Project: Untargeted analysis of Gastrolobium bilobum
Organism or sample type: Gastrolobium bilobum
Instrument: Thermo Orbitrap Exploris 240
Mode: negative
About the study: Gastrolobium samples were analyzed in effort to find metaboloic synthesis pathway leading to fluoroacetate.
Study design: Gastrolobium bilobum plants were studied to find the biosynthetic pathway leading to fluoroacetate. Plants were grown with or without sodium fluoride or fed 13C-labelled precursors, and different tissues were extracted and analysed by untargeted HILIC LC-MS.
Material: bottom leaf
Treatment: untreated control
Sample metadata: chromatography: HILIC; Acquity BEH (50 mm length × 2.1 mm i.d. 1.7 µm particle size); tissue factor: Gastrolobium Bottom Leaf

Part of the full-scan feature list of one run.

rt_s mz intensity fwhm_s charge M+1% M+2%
107 196.9943 6.4e4 3 - - -
107 223.9087 6.4e4 8 - - -
107 118.9925 4.8e5 4 - - -
107 251.0205 7.9e4 4 - - -
107 242.9998 6.4e4 7 - - -
107 87.0199 4.8e4 1 - - -
107 282.0844 4.1e5 1 - - -
107 350.0720 1.1e5 1 - - -
107 182.9779 7.4e4 11 - - -
107 366.0458 5.6e4 1 - - -
107 494.8262 4.8e4 4 - - -
107 116.9285 2.3e5 9 - - -
107 208.9858 1.2e5 6 - - -
107 250.9817 7.6e4 3 - - -
107 329.0880 6.6e4 1 - - -
107 318.0613 5.2e4 1 - - -
107 322.8931 5.1e4 4 - - -
107 356.0988 2.5e5 1 1 19 -
107 129.9758 1.8e5 4 - - -
107 197.9632 1.3e5 3 - - -
107 424.0862 7.7e4 1 - - -
108 146.9660 2.1e5 3 - - -
108 245.9842 1.0e5 2 - - -
108 187.0976 9.7e4 2 - - -
108 367.9065 5.2e4 2 - - -
108 345.1188 4.7e4 1 - - -
108 208.9346 3.1e5 5 - - -
108 160.0615 2.4e5 1 - - -
108 189.0349 1.7e5 1 - - -
108 391.1246 1.5e5 1 - - -
108 381.0958 1.1e5 1 - - -
108 265.0542 9.8e4 1 - - -
108 408.1149 5.2e4 1 - - -
108 187.0379 3.8e5 1 - - -
108 197.0667 3.4e5 1 - - -
108 151.0612 2.8e5 1 - - -
108 194.9058 1.8e5 6 - - -
108 410.8648 1.7e5 4 - - -
108 182.9992 6.8e4 2 - - -
108 273.8912 6.6e4 4 - - -
108 389.1123 5.0e4 1 - - -
108 68.9959 1.8e5 1 - - -
108 335.8910 6.6e4 9 - - -
108 478.8523 6.5e4 2 - - -
108 88.0040 5.3e4 6 - - -
108 443.1195 3.9e5 1 1 22 -
108 146.9386 3.0e5 12 - - -
108 384.0725 8.9e4 1 - - -
108 511.1067 6.8e4 1 - - -
108 285.9086 6.4e4 10 - - -
108 80.0016 5.0e4 1 - - -
108 306.9191 6.0e4 2 - - -
109 220.0826 3.1e5 1 - - -
109 210.9314 1.5e5 4 - - -
109 318.9798 2.4e5 11 - - -
109 174.9544 1.2e5 6 - - -
109 212.0201 7.6e4 1 - - -
109 212.8816 5.2e4 2 - - -
109 241.0467 3.4e5 2 - - -
109 68.9957 3.0e5 3 - - -
109 305.0126 1.7e5 3 - - -
109 330.1195 1.3e5 1 - - -
109 126.9050 1.2e5 9 - - -
109 175.0612 7.8e4 2 - - -
109 236.0049 5.5e4 3 - - -
109 307.1402 5.4e4 1 - - -
109 393.1152 5.3e4 1 - - -
109 232.9317 5.6e5 2 1 15 -
109 187.9418 5.2e5 2 - - -
109 226.9964 4.9e5 2 - - -
109 435.0909 4.6e5 1 1 31 -
109 229.9372 2.4e5 2 - - -
109 138.8602 1.8e5 11 - - -
109 503.0780 1.6e5 1 - - -
109 523.1224 1.4e5 1 - - -
109 254.0155 1.3e5 2 - - -
109 233.9298 1.1e5 3 - - -
109 235.9535 9.6e4 2 - - -
109 227.0586 9.3e4 2 - - -
109 366.0963 8.9e4 1 - - -
109 212.9650 5.6e4 1 - - -
109 571.0653 5.4e4 1 - - -
109 288.9469 5.3e4 2 - - -
109 519.0528 4.8e4 1 - - -
109 191.0561 1.3e5 9 - - -
109 163.0612 1.2e5 2 - - -
109 513.0338 1.2e5 2 1 30 -
109 200.9530 6.0e4 5 - - -
109 451.0652 5.7e4 1 - - -
109 245.0434 5.7e4 3 - - -
109 172.9579 5.1e5 9 - - -
109 533.1512 1.8e5 2 1 33 -
109 217.0482 9.0e4 1 - - -
109 191.0198 8.9e4 2 - - -
109 210.9833 8.5e4 7 - - -
109 550.1413 6.6e4 2 - - -
109 181.0718 6.1e4 1 - - -
109 260.9660 5.6e4 3 - - -
109 399.0999 5.4e4 1 - - -
109 525.1200 4.9e4 1 - - -
109 184.9158 4.9e4 4 - - -
109 129.0192 1.1e5 1 - - -
109 286.9509 9.8e4 7 - - -
109 173.9575 6.8e4 7 - - -
109 355.1246 6.6e4 2 - - -
109 230.9984 5.6e4 8 - - -
109 168.9810 5.4e4 3 - - -
110 173.0092 1.7e5 3 - - -
110 163.9858 1.1e5 8 - - -
110 142.9978 5.3e4 6 - - -
110 184.9844 5.0e4 8 - - -
110 344.9791 1.8e5 10 - - -
110 497.0702 8.3e4 2 - - -
110 176.9494 7.7e4 2 - - -
110 182.0459 1.2e5 1 - - -
110 210.9692 1.1e5 4 - - -
110 549.0841 1.1e5 1 - - -
110 144.9918 9.4e4 7 - - -
110 57.9757 6.3e4 6 - - -
110 145.0507 6.2e4 2 - - -
110 294.9823 5.8e4 10 - - -
110 471.0678 5.7e4 1 - - -
110 345.0828 3.0e5 1 1 19 -
110 142.9818 2.4e5 6 - - -
110 111.0200 2.2e5 1 - - -
110 188.0564 1.3e5 2 - - -
110 237.0252 1.1e5 2 - - -
110 99.0088 1.0e5 4 - - -
110 335.0540 9.8e4 1 - - -
110 233.9363 8.5e4 1 - - -
110 202.0741 8.2e4 3 - - -
110 87.0087 1.6e5 3 - - -
110 299.0774 1.0e5 1 - - -
110 220.9597 9.9e4 3 - - -
110 382.1049 9.5e4 1 - - -
110 363.9732 7.8e4 9 - - -
110 362.0732 6.4e4 1 - - -
110 75.0087 3.5e5 4 - - -
110 174.0771 2.7e5 2 - - -
110 98.9719 2.2e5 9 - - -
110 267.1086 1.1e5 1 - - -
110 289.0597 8.1e4 1 - - -
110 243.0552 8.0e4 4 - - -
110 343.1247 6.7e4 1 - - -
110 258.0748 6.5e4 1 - - -
110 423.0909 5.4e4 1 - - -
110 330.1043 5.7e5 1 - - -
110 299.0884 4.8e5 1 1 17 -
110 355.1036 3.2e5 1 1 18 -
110 219.0775 1.2e5 1 - - -
110 431.0982 7.6e4 1 - - -
110 223.0646 7.2e4 2 - - -
111 218.9634 5.3e5 9 - - -
111 68.9957 3.2e5 4 - - -
111 331.0802 4.8e5 1 1 11 31
111 358.0992 3.3e5 1 1 13 -
111 287.0020 6.0e4 5 - - -
111 269.0879 5.4e5 1 1 9 -
111 409.0964 4.5e5 1 1 17 -
111 295.1034 3.7e5 1 1 16 -
111 259.0591 1.6e5 1 - - -
111 68.0016 1.5e5 1 - - -
111 325.0929 1.4e5 1 - - -
111 101.0244 1.4e5 2 - - -
111 59.0138 1.2e5 2 - - -
111 337.0754 8.2e4 1 - - -
111 79.0176 6.8e4 1 - - -
111 221.0667 6.8e4 1 - - -
111 219.9629 6.5e4 7 - - -
111 459.0932 6.1e4 1 - - -
111 102.9489 5.4e4 11 - - -
111 329.0880 1.0e5 1 - - -
111 375.0932 8.6e4 1 - - -
111 367.9065 7.4e4 5 - - -
111 316.8746 7.8e4 4 - - -
111 75.0087 3.6e5 4 - - -
111 71.0138 1.5e5 3 - - -
111 197.9631 1.3e5 3 - - -
111 123.9021 9.9e4 12 - - -
111 255.0722 2.6e5 3 - - -
111 327.1297 2.0e5 2 - - -
111 207.0663 1.2e5 1 - - -
111 232.7639 8.9e4 2 - - -
111 317.1011 5.7e4 2 - - -
111 249.9640 4.8e4 2 - - -
112 383.0597 3.1e5 1 - - -
112 181.0718 1.3e5 1 - - -
112 451.0468 1.3e5 1 - - -
112 495.1356 1.1e5 1 - - -
112 400.0499 7.9e4 1 - - -
112 519.0345 6.2e4 1 - - -
112 242.9436 5.5e4 4 - - -
112 217.0483 4.7e4 1 - - -
112 227.0544 8.2e4 3 - - -
112 395.1172 7.0e4 2 - - -
112 248.8871 6.6e4 4 - - -
112 234.7615 6.1e4 3 - - -
112 236.0888 7.3e4 1 - - -
112 163.0249 5.7e4 2 - - -
112 224.8035 1.9e5 5 - - -
112 396.0328 1.3e5 1 - - -
112 194.9887 8.6e4 3 - - -
112 278.9300 5.2e4 2 - - -
112 299.9192 1.6e5 8 - - -
112 232.9247 7.6e4 4 - - -
112 202.0738 7.2e4 1 - - -
112 464.0200 6.8e4 1 - - -
112 164.9570 5.8e4 3 - - -
112 160.0616 5.2e4 1 - - -
113 385.1142 1.3e5 1 - - -
113 218.0331 1.1e5 5 - - -
113 217.0363 7.4e4 5 - - -
113 144.9774 2.9e5 10 - - -
113 193.0385 8.6e4 1 - - -
113 271.0547 7.3e4 1 - - -
113 343.0459 5.5e5 4 1 14 -
113 254.9603 1.9e5 1 - - -
113 400.9094 1.6e5 4 - - -
113 109.0407 1.0e5 1 - - -
113 306.9192 9.0e4 4 - - -
113 472.8336 7.7e4 3 - - -
113 395.8938 6.9e4 3 - - -
113 275.0884 5.4e4 2 - - -
113 157.0619 4.6e5 1 - - -
113 71.0138 3.0e5 2 - - -
113 462.8784 2.2e5 4 - - -
113 256.9581 1.5e5 1 - - -
113 226.8012 1.2e5 5 - - -
113 384.8622 9.7e4 4 - - -
113 543.0331 5.5e4 3 - - -
113 258.9159 3.8e5 9 - - -
113 182.8968 5.2e4 2 - - -
114 530.8656 1.0e5 3 - - -
114 188.8877 6.8e4 1 - - -
114 478.8520 6.6e4 4 - - -
114 203.0561 2.5e5 1 - - -
114 87.0087 2.0e5 4 - - -
114 168.9894 1.8e5 9 - - -
114 244.9854 1.8e5 9 - - -
114 396.8920 5.4e4 2 - - -
114 367.0648 5.3e4 1 - - -
114 96.9696 5.2e4 7 - - -
114 346.9786 4.7e4 1 - - -
114 326.9034 5.3e5 4 1 9 -
114 71.0138 4.4e5 1 - - -
114 332.9220 2.2e5 4 - - -
114 299.0774 1.5e5 1 - - -
114 229.0483 1.4e5 1 - - -
114 191.0198 8.6e4 1 - - -
114 117.0193 6.8e4 5 - - -
114 231.0453 6.1e4 1 - - -
114 444.9729 4.9e4 2 - - -
114 394.8907 5.8e5 4 - - -
114 143.0350 4.6e5 2 - - -
114 59.0138 3.8e5 2 - - -
114 129.9758 2.1e5 4 - - -
114 219.0147 2.0e5 12 - - -
114 160.0615 1.7e5 1 - - -
114 126.9050 1.4e5 2 - - -
114 220.0826 9.2e4 1 - - -
114 100.9049 8.9e4 2 - - -
114 190.8883 7.0e4 1 - - -
114 125.0244 5.8e4 1 - - -
114 322.9137 4.9e4 1 - - -
114 173.0819 4.2e5 1 - - -
114 119.0350 4.2e5 2 - - -
114 101.0244 3.7e5 2 - - -
114 149.0455 2.1e5 3 - - -
114 131.0350 1.9e5 3 - - -
114 239.0537 1.1e5 1 - - -
114 210.8841 8.9e4 3 - - -
114 261.0616 6.2e4 1 - - -
114 392.8954 5.9e4 4 - - -
114 375.0291 5.9e4 1 - - -
114 266.0882 4.3e5 1 - - -
114 212.9792 2.9e5 11 - - -
114 131.0714 1.5e5 1 - - -
114 323.0598 9.5e4 2 - - -
114 84.9907 7.4e4 2 - - -
114 374.9065 6.5e4 2 - - -
114 245.0779 5.0e4 1 - - -
114 98.9068 1.7e5 3 - - -
114 468.8966 1.4e5 3 - - -
114 230.9698 1.3e5 1 - - -
114 222.0984 1.2e5 1 - - -
114 142.8967 6.9e4 7 - - -
114 144.8944 5.9e4 2 - - -
115 598.8529 8.4e4 1 - - -
115 536.8841 7.6e4 5 - - -
115 604.8715 6.9e4 2 - - -
115 249.9639 9.7e4 4 - - -
115 96.0203 4.7e4 2 - - -
115 826.8542 1.1e5 1 - - -
115 691.3808 9.6e4 1 - - -
115 732.8598 7.1e4 1 - - -
115 793.3625 5.4e4 1 - - -
115 664.8722 5.3e4 2 - - -
115 766.8539 5.2e4 1 - - -
115 656.8849 4.8e5 1 1 13 -
115 690.8787 2.7e5 1 - - -
115 758.8662 2.0e5 1 - - -
115 792.8596 1.9e5 1 - - -
115 860.8470 1.4e5 1 - - -
115 759.3685 7.0e4 1 - - -
115 657.3871 5.4e4 1 2 114 -
115 50.3251 5.3e4 3 - - -
115 623.3935 5.2e4 1 - - -
115 724.8724 3.4e5 1 1 11 -
115 725.3734 9.1e4 1 - - -
115 894.8425 6.6e4 1 - - -
115 622.8910 1.9e5 1 - - -
115 589.9006 8.4e4 3 - - -
116 93.0079 4.6e5 1 - - -
116 266.0882 4.6e5 1 - - -
116 119.0349 4.4e5 1 - - -
116 220.0826 9.6e4 1 - - -
116 293.1243 8.2e4 2 - - -
116 334.0752 5.2e4 1 - - -
116 160.0615 5.1e4 2 - - -
116 68.9957 1.3e5 1 - - -
116 397.0756 4.8e4 1 - - -
116 59.0138 1.5e5 1 - - -
116 344.9791 1.4e5 5 - - -
116 145.0143 1.2e5 2 - - -
116 269.0879 5.3e4 2 - - -
116 293.0491 4.4e5 2 1 12 -
116 105.0193 3.9e5 1 - - -
116 227.0773 3.2e5 1 - - -
116 329.0880 1.8e5 1 1 22 -
116 299.0985 1.4e5 2 - - -
116 275.0386 9.1e4 1 - - -
116 318.1194 6.3e4 1 - - -
116 205.0718 5.8e4 1 - - -
116 368.9616 5.8e4 1 - - -
116 305.0181 5.7e4 2 - - -
116 255.0722 2.5e5 2 1 12 -
116 71.0138 1.9e5 2 - - -
116 131.0350 1.8e5 2 - - -
116 323.1348 1.3e5 2 - - -
116 173.0093 9.3e4 1 - - -
116 325.1141 6.8e4 2 - - -
116 300.9742 6.4e4 2 - - -
116 172.0616 5.3e4 2 - - -
116 128.0353 4.8e4 1 - - -
117 161.0455 4.6e5 2 1 10 -
117 101.0244 3.8e5 2 - - -
117 297.1192 2.0e5 1 - - -
117 143.0350 1.9e5 2 - - -
117 411.1122 1.5e5 2 - - -
117 371.1195 1.1e5 1 - - -
117 293.0271 6.1e4 2 - - -
117 193.0717 5.2e5 2 1 8 -
117 173.0455 1.4e5 2 - - -
117 175.0247 1.2e5 1 - - -
117 243.0510 9.2e4 1 - - -
117 234.9837 5.9e4 1 - - -
117 265.0929 4.8e4 1 - - -
117 105.0193 4.8e5 1 - - -
117 97.0119 1.2e5 2 - - -
117 227.0547 7.1e4 5 - - -
117 231.0486 6.7e4 2 - - -
117 307.0647 8.8e4 2 - - -
117 236.8305 7.6e4 16 - - -
117 323.0596 1.8e5 2 - - -
117 129.9364 1.3e5 2 - - -
117 285.0827 1.2e5 2 - - -
117 230.9984 8.3e4 8 - - -
117 315.0934 6.6e4 2 - - -
117 100.9336 3.5e5 2 - - -
117 144.9234 3.5e5 2 - - -
117 173.9261 2.9e5 2 - - -
117 229.0484 9.3e4 1 - - -
117 245.0434 5.8e4 2 - - -
117 174.9262 5.5e4 1 - - -
117 68.9957 1.5e5 1 - - -
117 215.0327 9.9e4 2 - - -
118 61.9884 5.7e5 3 - - -
118 376.9691 8.8e4 2 - - -
118 397.0963 2.6e5 1 - - -
118 319.0802 9.8e4 1 - - -
118 138.8601 9.3e4 5 - - -
118 308.0988 8.6e4 1 - - -
118 211.0825 7.6e4 1 - - -
118 444.9559 5.0e4 4 - - -
118 194.9056 4.8e4 1 - - -
118 346.0992 1.4e5 1 - - -
118 389.1302 1.1e5 1 - - -
118 283.1036 1.1e5 1 - - -
118 308.9818 8.3e4 4 - - -
118 227.0606 6.2e4 2 - - -
118 93.0079 5.0e5 6 - - -
118 136.8631 4.7e5 6 - - -
118 394.8908 3.1e5 6 1 11 -
118 98.9068 1.2e5 7 - - -
118 116.9286 9.4e4 4 - - -
118 100.9045 5.3e4 4 - - -
119 278.0994 8.1e4 1 - - -
119 68.9957 1.6e5 1 - - -
119 189.0405 7.9e4 3 - - -
119 337.0776 1.2e5 1 - - -
